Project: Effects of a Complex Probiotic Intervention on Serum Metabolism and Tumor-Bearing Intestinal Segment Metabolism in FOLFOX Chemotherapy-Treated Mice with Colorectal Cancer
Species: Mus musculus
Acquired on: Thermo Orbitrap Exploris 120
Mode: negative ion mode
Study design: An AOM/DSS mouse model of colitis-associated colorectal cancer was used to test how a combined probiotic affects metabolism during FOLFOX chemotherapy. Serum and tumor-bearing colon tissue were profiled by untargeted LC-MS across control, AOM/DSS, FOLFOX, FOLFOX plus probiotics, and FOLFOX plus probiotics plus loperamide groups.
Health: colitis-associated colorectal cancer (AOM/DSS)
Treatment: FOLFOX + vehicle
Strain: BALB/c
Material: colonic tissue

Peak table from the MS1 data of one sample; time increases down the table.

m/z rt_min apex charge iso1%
132.030 5.21 2.3e5 - -
173.965 5.21 1.9e5 - -
301.905 5.22 1.5e5 - -
154.062 5.23 3.1e5 - -
247.989 5.25 3.2e5 - -
282.957 5.25 2.3e5 - -
260.975 5.25 1.8e5 - -
166.983 5.26 5.7e5 - -
232.978 5.27 2.0e5 - -
172.957 5.31 1.2e6 - -
154.947 5.31 7.9e5 - -
236.952 5.31 3.0e5 - -
232.924 5.31 2.9e5 - -
314.928 5.32 2.0e5 - -
223.019 5.32 1.8e5 - -
237.950 5.32 1.5e5 - -
336.898 5.33 3.2e5 - -
313.930 5.35 7.4e5 - -
196.994 5.35 1.8e5 - -
278.000 5.35 1.7e5 - -
258.081 5.35 1.4e5 - -
276.931 5.44 5.9e5 - -
258.921 5.44 1.7e5 - -
275.934 5.46 1.5e5 - -
418.902 5.49 1.5e5 1 26
141.016 5.83 1.3e6 - -
155.001 5.98 1.5e6 - -
